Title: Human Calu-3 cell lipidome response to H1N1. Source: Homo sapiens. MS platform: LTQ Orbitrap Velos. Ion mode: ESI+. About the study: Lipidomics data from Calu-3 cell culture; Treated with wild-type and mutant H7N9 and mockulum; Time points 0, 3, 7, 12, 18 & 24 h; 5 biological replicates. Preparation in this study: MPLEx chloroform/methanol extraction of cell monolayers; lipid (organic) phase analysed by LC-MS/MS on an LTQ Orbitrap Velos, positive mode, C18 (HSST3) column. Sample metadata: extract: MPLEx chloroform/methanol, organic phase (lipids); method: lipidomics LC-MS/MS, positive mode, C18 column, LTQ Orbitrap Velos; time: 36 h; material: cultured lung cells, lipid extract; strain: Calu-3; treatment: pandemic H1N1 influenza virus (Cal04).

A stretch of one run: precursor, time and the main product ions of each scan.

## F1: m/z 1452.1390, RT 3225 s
strong (>30%): 734.650 719.634 718.651
medium (5-30%): 917.671 748.633 735.624 733.779 732.696
weak (<5%): 1394.126 1393.150 918.728 901.698 749.719

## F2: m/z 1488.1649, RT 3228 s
strong (>30%): 769.649 768.669 719.635 718.643
medium (5-30%): 1428.104 952.660 951.707 902.678 783.646 782.667 770.640 745.734 744.696 743.678 742.600 733.682 732.672 720.649

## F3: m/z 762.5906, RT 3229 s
strong (>30%): 183.979
medium (5-30%): 186.114 184.990
weak (<5%): 719.435

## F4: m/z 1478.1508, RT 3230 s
strong (>30%): 760.629 744.612 734.584 718.603
medium (5-30%): 1419.079 943.716 917.697 774.655 758.636 748.661 743.616 742.620 735.610 732.716 719.560
weak (<5%): 759.875 757.669 736.615

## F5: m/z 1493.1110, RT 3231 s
strong (>30%): 760.631 734.651
medium (5-30%): 1435.254 943.714 917.729 774.634 759.842 748.599 735.579
weak (<5%): 758.592 733.700

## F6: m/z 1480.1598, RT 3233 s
strong (>30%): 761.667 760.691 745.674 744.684 719.656 718.673
medium (5-30%): 1420.175 944.696 943.657 775.675 774.674 762.663 746.672 735.678 734.664 733.696 732.620 720.649

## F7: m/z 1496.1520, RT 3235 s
strong (>30%): 761.647 760.672 735.650 734.663
medium (5-30%): 1436.172 944.714 943.756 918.655 775.653 774.696 762.635 749.641 748.661 736.620
weak (<5%): 1437.193 917.695 776.678 750.749

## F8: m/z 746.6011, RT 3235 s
strong (>30%): 703.536 183.961
medium (5-30%): 704.534 623.549 606.547 186.035 185.001
weak (<5%): 705.719 687.612 649.569 624.547 605.291 481.156 386.391

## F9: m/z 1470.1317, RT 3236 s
strong (>30%): 735.616 734.592
medium (5-30%): 918.781 750.627 749.652 748.726 736.637
weak (<5%): 1411.245 1410.097 919.786 917.671

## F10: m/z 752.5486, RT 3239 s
strong (>30%): 734.528 654.525 611.403 392.366 391.346 390.256 388.254 365.254
medium (5-30%): 733.640 709.392 694.759 693.517 592.758 590.658 393.117 387.304 363.230 362.375

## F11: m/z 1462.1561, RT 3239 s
strong (>30%): 744.677 718.643
medium (5-30%): 1403.082 927.649 901.662 758.760 743.852 732.636 719.628
weak (<5%): 745.643 742.807 720.681

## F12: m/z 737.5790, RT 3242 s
strong (>30%): 185.077 184.073
medium (5-30%): 186.077
weak (<5%): 187.081 125.000

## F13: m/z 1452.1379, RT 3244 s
strong (>30%): 760.607 734.704 718.587 692.605
medium (5-30%): 943.776 917.649 774.642 762.080 748.584 735.669 706.620 691.615
weak (<5%): 901.678 875.847 773.722 749.765 732.595 720.587

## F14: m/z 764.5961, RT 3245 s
strong (>30%): 186.077 185.077 184.073
medium (5-30%): 187.081
weak (<5%): 146.982 125.000

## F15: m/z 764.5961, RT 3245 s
strong (>30%): 705.608 186.133 185.076 184.007
medium (5-30%): 721.586 706.615 667.783 666.788 641.929 623.469 482.780 386.370
weak (<5%): 747.478 743.444 585.712 511.362 502.286 326.380

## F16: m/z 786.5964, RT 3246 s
strong (>30%): 184.041
medium (5-30%): 769.911 768.487 727.577 696.587 663.516 606.426 507.684 504.088 316.906 186.031
weak (<5%): 726.555 704.296 505.038 492.843 417.497 373.725 367.136

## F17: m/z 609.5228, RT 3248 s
strong (>30%): 591.552 305.248 279.251
medium (5-30%): 592.430 535.592 517.602 497.674 453.399 311.275 287.262 285.285 269.183 267.203 219.123 207.250 205.221 203.139 201.052

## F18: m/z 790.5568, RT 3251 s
strong (>30%): 184.073
medium (5-30%): 731.496 607.505 605.550 585.526 146.981
weak (<5%): 635.456 553.453 517.750 318.141 312.760 186.078 185.077 178.820 156.851

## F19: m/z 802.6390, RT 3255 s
strong (>30%): 184.150
medium (5-30%): 786.367 784.532 759.528 680.595 679.949 662.189 619.724 402.969 383.945
weak (<5%): 664.151

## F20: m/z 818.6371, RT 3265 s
strong (>30%): 759.677 183.999
medium (5-30%): 758.707
weak (<5%): 760.753 722.302 720.800 696.016 677.764 635.598 551.096 478.255 255.070 166.067

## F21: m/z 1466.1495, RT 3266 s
strong (>30%): 760.593 706.623
medium (5-30%): 943.661 774.639 761.486 720.745 705.625 704.536
weak (<5%): 1407.088 944.657 886.852 747.103 744.666 731.635 718.690 707.896 468.338

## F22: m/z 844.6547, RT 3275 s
strong (>30%): 831.272 785.881 784.880 587.421 477.368 464.462 198.065 184.189
medium (5-30%): 836.398 563.249 454.863

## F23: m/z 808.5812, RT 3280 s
strong (>30%): 625.516 603.534 146.982
medium (5-30%): 808.582 749.508 467.253 184.073
weak (<5%): 504.343 265.252

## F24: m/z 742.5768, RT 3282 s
strong (>30%): 184.046
medium (5-30%): 711.262 503.534 502.351 481.464 480.787 435.771 184.981
weak (<5%): 682.480

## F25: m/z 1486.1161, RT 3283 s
strong (>30%): 768.775 744.703 742.684 718.667
medium (5-30%): 1468.000 1366.578 794.575 782.839 770.750 769.740 756.783 734.668 732.499 627.663 577.641
weak (<5%): 952.007 899.883 706.748

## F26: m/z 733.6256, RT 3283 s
strong (>30%): 609.677 184.137
medium (5-30%): 698.737 685.267 588.553 521.665 478.412 429.299 408.062 389.314 292.345 289.362 174.127

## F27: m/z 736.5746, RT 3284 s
strong (>30%): 184.146
medium (5-30%): 677.241 674.745 481.296 186.042 185.057
weak (<5%): 590.666 499.791 321.944

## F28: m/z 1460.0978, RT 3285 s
strong (>30%): 1330.009 1199.842 822.670 742.720 692.715
medium (5-30%): 1373.087 1315.845 999.220 768.648 731.094 718.552 675.813
weak (<5%): 1029.758

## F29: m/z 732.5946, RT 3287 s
strong (>30%): 609.597 608.659 587.582 184.074
medium (5-30%): 702.625 634.618 612.620 607.913 586.437
weak (<5%): 479.458

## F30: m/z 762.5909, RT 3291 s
strong (>30%): 185.022 184.025
medium (5-30%): 385.245 378.308 186.009
weak (<5%): 744.710

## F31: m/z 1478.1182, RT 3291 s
strong (>30%): 760.660 718.559
medium (5-30%): 1419.215 943.714 786.738 774.618 761.682 744.621 734.532 732.745 717.657 706.615 692.618
weak (<5%): 917.638 803.665 762.631 748.653 745.683

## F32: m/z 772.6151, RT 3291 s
strong (>30%): 184.013
medium (5-30%): 729.565 713.538 631.458 589.784 508.205 186.085 185.066
weak (<5%): 754.422 674.786 649.666 633.798 622.003 610.607 547.398 159.048

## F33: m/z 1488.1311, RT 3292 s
strong (>30%): 770.721 744.560 718.702
medium (5-30%): 1429.220 784.574 782.667 769.772 768.616 758.712 745.615 732.703 719.704 603.579
weak (<5%): 953.799 927.736 771.666 742.536 720.554

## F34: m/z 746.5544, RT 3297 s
strong (>30%): 605.677 183.990
medium (5-30%): 604.710 603.723 185.098
weak (<5%): 703.535 463.446 186.137

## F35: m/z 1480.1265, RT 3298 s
strong (>30%): 761.667 760.607 719.653 718.653
medium (5-30%): 1420.171 787.613 786.610 775.718 774.621 762.663 745.640 744.624 734.795 733.790 732.656 720.738 693.644 692.717

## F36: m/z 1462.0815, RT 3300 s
strong (>30%): 184.073
medium (5-30%): 1298.409 603.532 577.520
weak (<5%): 1298.710 1269.632 1262.666 1246.919 1194.418 1058.363 803.762 621.277 562.895 381.398 259.116 235.095 97.913 91.125

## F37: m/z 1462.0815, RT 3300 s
strong (>30%): 744.558 718.495 603.538 577.540
weak (<5%): 1321.205 732.656 719.600 692.695 604.155

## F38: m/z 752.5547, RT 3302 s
strong (>30%): 736.445 733.619 707.366 681.230 654.736 630.655 627.576
medium (5-30%): 738.997 684.874 628.839 611.885 569.740 478.470 456.392 408.040

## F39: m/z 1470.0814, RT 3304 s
strong (>30%): 761.730 736.779 735.665 708.628 603.597
medium (5-30%): 1303.621 1150.452 969.769 961.159 797.738 762.808 760.764 744.643 734.987 726.655 719.720 691.263 390.271

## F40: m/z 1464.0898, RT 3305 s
strong (>30%): 771.738 760.797 758.638 746.742 745.658 744.642 734.755 732.679 719.555 718.615 706.664 704.633 693.721 604.631 603.747
medium (5-30%): 943.500 770.970 703.660

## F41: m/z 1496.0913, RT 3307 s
strong (>30%): 761.651 760.646 735.616 734.592
medium (5-30%): 1436.212 944.705 943.779 788.665 775.567 774.685 762.657 749.651 748.542 736.612 733.727
weak (<5%): 918.761 917.815 763.595

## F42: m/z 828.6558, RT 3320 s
strong (>30%): 810.665 769.593 184.067
medium (5-30%): 785.690 770.610 747.563 730.582 719.555 689.803 687.495 645.677 643.546 627.620 576.719 546.484 490.132 489.267 476.271

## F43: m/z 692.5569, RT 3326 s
strong (>30%): 649.637 373.267 184.168
medium (5-30%): 678.720 661.406 635.283 621.908 501.237 496.136 425.022 366.347 353.188 352.281 345.414 343.100 325.135 308.098

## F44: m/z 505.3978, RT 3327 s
strong (>30%): 267.287 266.284
medium (5-30%): 446.273 400.242 257.268 256.262 164.017 163.015 124.999 108.044 95.085
weak (<5%): 466.524 441.816 331.119 259.958 163.985 140.035 128.168

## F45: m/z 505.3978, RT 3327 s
strong (>30%): 502.028 499.736 446.293 267.289 257.125 155.092
medium (5-30%): 271.148 248.923

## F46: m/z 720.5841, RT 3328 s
strong (>30%): 720.585
medium (5-30%): 676.454 606.614 398.213 380.223 345.211 184.059
weak (<5%): 703.342 651.483 465.172 409.478 401.484 400.294 379.353 351.101 297.071 284.044 252.219

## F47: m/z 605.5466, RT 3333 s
strong (>30%): 605.546 109.101 95.086
medium (5-30%): 267.269 265.252 247.242 151.148 149.132 137.132 135.117 123.117 121.101 111.117 110.104 107.086 97.101 96.089 93.070

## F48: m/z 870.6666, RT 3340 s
strong (>30%): 810.302 687.795 183.964
medium (5-30%): 852.628 827.957 811.642 604.527 589.522 588.380 586.276 566.663 555.992 507.567 465.651 464.323 309.335 297.317 249.158

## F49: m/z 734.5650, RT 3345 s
strong (>30%): 184.005
medium (5-30%): 292.246 185.948 185.085
weak (<5%): 670.554 610.663 588.784 266.136

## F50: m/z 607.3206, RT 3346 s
strong (>30%): 551.277 495.207 337.204 336.195 335.167 280.101
medium (5-30%): 550.313 494.233 299.130 298.103 297.162 281.093 279.101 273.201 272.172 271.194 242.141 241.077

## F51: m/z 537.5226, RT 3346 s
strong (>30%): 297.363 281.344
medium (5-30%): 513.403 375.226 280.277 239.262 207.168 193.135 169.095 155.159 151.123
weak (<5%): 314.289 190.158 189.192 170.187 165.108 142.153 137.132

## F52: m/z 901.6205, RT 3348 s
strong (>30%): 901.621
medium (5-30%): 739.569
weak (<5%): 740.573 264.268 184.073

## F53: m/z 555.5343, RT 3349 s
strong (>30%): 537.607
medium (5-30%): 313.309
weak (<5%): 500.293 273.030

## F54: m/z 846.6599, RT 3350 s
strong (>30%): 184.056
medium (5-30%): 829.554 788.656 787.604 786.612 761.865 696.336 664.516 663.788 625.554 566.315 505.042 492.421 387.763
weak (<5%): 828.787 803.332 614.116 495.055

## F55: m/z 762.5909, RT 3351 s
strong (>30%): 184.057
medium (5-30%): 186.009 185.037

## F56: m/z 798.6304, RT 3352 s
strong (>30%): 739.481 183.991
medium (5-30%): 798.629 755.524 186.089 185.000
weak (<5%): 711.465 657.787 657.176 615.532 591.610

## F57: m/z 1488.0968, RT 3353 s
strong (>30%): 744.562 603.543
medium (5-30%): 770.744 718.652
weak (<5%): 901.691 784.743 769.947 732.666 719.732 604.269

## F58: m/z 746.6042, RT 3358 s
strong (>30%): 605.553 184.030
medium (5-30%): 604.550 603.584 186.058 185.023
weak (<5%): 703.453

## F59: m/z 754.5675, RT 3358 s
strong (>30%): 695.498 391.311 390.308 389.304
medium (5-30%): 754.569 613.561 571.515 549.525 366.266 365.265 364.266 363.289 267.286 184.073 146.981 95.085
weak (<5%): 266.283 121.101

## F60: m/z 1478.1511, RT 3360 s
strong (>30%): 760.630 718.619
medium (5-30%): 943.803 901.690 774.716 759.659 758.667 744.658 733.646 732.618 719.677
weak (<5%): 1419.305 786.745 752.668 745.676 734.677 726.584 692.623

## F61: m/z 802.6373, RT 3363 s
strong (>30%): 784.937 743.705 184.124
medium (5-30%): 799.662 797.370 759.615 756.899 744.834 742.560 704.742 682.606 617.725 537.337 534.363 449.674 267.159 200.957 185.095

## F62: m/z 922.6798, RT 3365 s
strong (>30%): 912.922 905.706 904.719 879.515 867.525 866.665 864.014 862.655 846.776 670.443 631.291 572.462 544.717 535.779 533.515 491.382
medium (5-30%): 792.594 690.494

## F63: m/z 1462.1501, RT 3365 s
strong (>30%): 745.638 744.667 719.592 718.601
medium (5-30%): 927.639 901.650 759.697 758.647 733.743 732.660
weak (<5%): 1404.148 1403.173 928.791 902.666

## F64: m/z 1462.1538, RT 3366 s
strong (>30%): 744.632 718.607
medium (5-30%): 1403.142 927.756 901.663 758.622 732.640
weak (<5%): 745.422 719.556

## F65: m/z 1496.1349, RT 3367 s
strong (>30%): 752.667 744.634 720.641 603.643
medium (5-30%): 1240.988 966.783 777.661 776.727 775.615 774.688 761.642 752.020 745.672 734.627 721.644 719.605 389.368 364.263

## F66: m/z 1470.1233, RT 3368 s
strong (>30%): 744.587 718.698 603.533
medium (5-30%): 966.753 752.740 749.706 748.688 726.709 721.679 720.534 719.573 577.636 364.125
weak (<5%): 753.741 746.863 734.674 733.609 725.021

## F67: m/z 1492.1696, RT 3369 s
strong (>30%): 774.619 747.669 746.645 745.704 744.661 718.614
medium (5-30%): 1433.230 957.750 788.677 772.651 771.693 770.673 760.669 759.677 748.677 732.650 721.711 720.624

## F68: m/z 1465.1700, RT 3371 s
strong (>30%): 746.630 745.617 744.598 721.624 720.627 719.620
medium (5-30%): 1405.083 928.699 927.687 903.664 760.647 759.610 758.603 747.653 734.634 733.598 718.640
weak (<5%): 1406.193

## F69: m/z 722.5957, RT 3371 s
strong (>30%): 184.073
medium (5-30%): 186.077 185.077
weak (<5%): 125.000

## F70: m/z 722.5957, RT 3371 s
strong (>30%): 184.002
medium (5-30%): 709.144 625.628 186.087 185.143
weak (<5%): 577.827 576.610 549.567 484.505 467.527 465.709 439.526 366.201 187.073

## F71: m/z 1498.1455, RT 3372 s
strong (>30%): 1137.762 1125.778 776.740 775.780 766.730 723.665 722.774 721.746 720.700
medium (5-30%): 1438.237 1243.164 1229.791 777.746 775.171 754.417 745.613 744.594 740.650

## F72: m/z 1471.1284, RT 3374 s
strong (>30%): 1471.125 1351.818 1217.056 1113.359 1112.017 931.684 770.827 754.887 752.064 740.625 603.703
medium (5-30%): 1439.236 1283.638 745.650 726.729 723.861 627.677 538.535

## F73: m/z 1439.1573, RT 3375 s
strong (>30%): 721.644 720.633 719.678 718.605
medium (5-30%): 903.694 902.771 901.728 735.688 734.667 733.675 732.657
weak (<5%): 1380.180 1379.187 904.791

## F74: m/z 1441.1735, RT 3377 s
strong (>30%): 721.642 720.665
medium (5-30%): 903.694 735.662 734.680 722.641 719.820
weak (<5%): 1381.197 904.705 718.640
